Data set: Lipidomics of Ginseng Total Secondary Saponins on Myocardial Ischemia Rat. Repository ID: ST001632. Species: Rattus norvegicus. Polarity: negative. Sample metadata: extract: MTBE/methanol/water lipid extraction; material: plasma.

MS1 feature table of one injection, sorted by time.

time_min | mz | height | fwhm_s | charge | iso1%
13.85 | 958.689 | 4.6e3 | 8 | 1 | 54
13.85 | 742.501 | 4.0e3 | 21 | - | -
13.85 | 778.562 | 1.8e3 | 14 | - | -
13.85 | 874.021 | 9.6e2 | 7 | - | -
13.87 | 696.607 | 3.9e3 | 7 | - | -
13.87 | 902.732 | 2.3e3 | 5 | - | -
13.87 | 875.691 | 2.1e3 | 9 | - | -
13.87 | 925.665 | 2.1e3 | 8 | - | -
13.89 | 966.720 | 2.6e3 | 5 | - | -
13.90 | 916.703 | 5.5e3 | 9 | 1 | 62
13.90 | 830.564 | 2.6e3 | 19 | - | -
13.90 | 766.540 | 1.4e3 | 14 | - | -
13.92 | 890.684 | 3.8e3 | 7 | - | -
13.92 | 923.583 | 2.5e3 | 9 | - | -
13.92 | 941.639 | 2.4e3 | 24 | - | -
13.94 | 805.581 | 4.0e3 | 49 | - | -
13.94 | 845.569 | 2.0e3 | 35 | - | -
13.96 | 847.647 | 1.5e3 | 7 | - | -
13.96 | 852.580 | 1.4e3 | 8 | - | -
13.96 | 806.596 | 1.3e3 | 9 | - | -
13.98 | 942.718 | 4.4e3 | 4 | 1 | 60
13.98 | 922.581 | 3.7e3 | 19 | - | -
13.98 | 804.565 | 2.5e3 | 11 | - | -
13.98 | 413.279 | 1.2e3 | 10 | - | -
13.98 | 715.349 | 7.5e2 | 7 | - | -
14.00 | 682.636 | 4.8e3 | 7 | - | -
14.00 | 832.597 | 2.6e3 | 66 | - | -
14.00 | 628.414 | 1.5e3 | 4 | - | -
14.01 | 986.762 | 6.1e3 | 9 | 1 | 73
14.01 | 716.633 | 5.8e3 | 7 | - | -
14.01 | 680.657 | 3.9e3 | 10 | - | -
14.01 | 805.411 | 1.7e3 | 12 | - | -
14.03 | 743.653 | 2.8e3 | 7 | - | -
14.03 | 832.612 | 2.6e3 | 22 | - | -
14.05 | 877.697 | 5.9e3 | 8 | 1 | 78
14.05 | 904.716 | 3.7e3 | 5 | - | -
14.07 | 942.816 | 6.2e3 | 8 | 1 | 76
14.07 | 738.663 | 4.5e3 | 8 | 1 | 60
14.07 | 737.642 | 4.4e3 | 7 | - | -
14.07 | 950.677 | 4.1e3 | 28 | - | -
14.07 | 695.665 | 3.6e3 | 3 | - | -
14.07 | 752.595 | 3.5e3 | 7 | - | -
14.07 | 707.614 | 2.0e3 | 8 | - | -
14.07 | 695.699 | 1.9e3 | 8 | - | -
14.07 | 713.441 | 1.7e3 | 17 | - | -
14.07 | 649.622 | 1.5e3 | 7 | - | -
14.07 | 694.851 | 1.3e3 | 5 | - | -
14.09 | 744.424 | 2.9e3 | 8 | - | -
14.09 | 742.540 | 1.4e3 | 24 | - | -
14.11 | 884.722 | 6.0e3 | 5 | 1 | 48
14.11 | 696.069 | 1.1e3 | 8 | - | -
14.12 | 698.418 | 3.7e3 | 19 | - | -
14.12 | 695.535 | 7.0e2 | 8 | - | -
14.14 | 852.579 | 2.4e3 | 57 | - | -
14.16 | 1012.778 | 6.4e3 | 8 | 1 | 70
14.18 | 806.594 | 1.9e3 | 13 | - | -
14.20 | 686.623 | 2.6e3 | 4 | - | -
14.21 | 850.562 | 7.5e3 | 114 | - | -
14.21 | 730.650 | 4.6e3 | 8 | - | -
14.21 | 687.630 | 2.1e3 | 10 | - | -
14.21 | 847.648 | 1.7e3 | 9 | - | -
14.23 | 966.665 | 1.7e3 | 16 | - | -
14.25 | 776.640 | 5.6e3 | 7 | - | -
14.25 | 747.663 | 3.5e3 | 5 | - | -
14.25 | 816.533 | 2.2e3 | 8 | - | -
14.27 | 766.541 | 1.5e3 | 14 | - | -
14.31 | 828.579 | 2.8e3 | 67 | 1 | 66
14.34 | 610.419 | 1.7e3 | 12 | - | -
14.34 | 836.568 | 1.4e3 | 10 | - | -
14.36 | 413.279 | 1.4e3 | 21 | - | -
14.38 | 856.614 | 1.7e3 | 40 | - | -
14.38 | 568.363 | 1.5e3 | 34 | - | -
14.40 | 1014.793 | 3.1e3 | 14 | - | -
14.43 | 602.388 | 3.5e3 | 14 | - | -
14.43 | 791.492 | 1.9e3 | 33 | - | -
14.43 | 925.666 | 1.4e3 | 19 | - | -
14.49 | 676.663 | 3.4e3 | 4 | - | -
14.49 | 739.658 | 2.8e3 | 4 | - | -
14.52 | 923.585 | 2.0e3 | 30 | - | -
14.52 | 895.553 | 1.7e3 | 16 | - | -
14.56 | 858.713 | 4.7e3 | 5 | 1 | 58
14.56 | 829.582 | 1.6e3 | 12 | - | -
14.58 | 870.549 | 4.4e3 | 56 | - | -
14.58 | 816.533 | 3.1e3 | 12 | - | -
14.58 | 962.711 | 2.2e3 | 7 | - | -
14.58 | 961.709 | 2.1e3 | 11 | - | -
14.60 | 988.727 | 3.0e3 | 17 | - | -
14.60 | 845.568 | 2.5e3 | 15 | - | -
14.60 | 860.520 | 2.5e3 | 21 | - | -
14.60 | 871.584 | 2.4e3 | 22 | - | -
14.62 | 922.582 | 3.9e3 | 36 | - | -
14.62 | 819.552 | 3.8e3 | 23 | - | -
14.62 | 884.521 | 2.0e3 | 9 | - | -
14.63 | 821.568 | 2.8e3 | 14 | - | -
14.63 | 793.537 | 2.6e3 | 17 | - | -
14.65 | 847.584 | 2.5e3 | 24 | - | -
14.65 | 843.553 | 1.5e3 | 13 | - | -
14.65 | 938.538 | 1.3e3 | 8 | - | -
14.67 | 871.553 | 2.7e3 | 57 | - | -
14.67 | 1017.814 | 2.6e3 | 4 | - | -
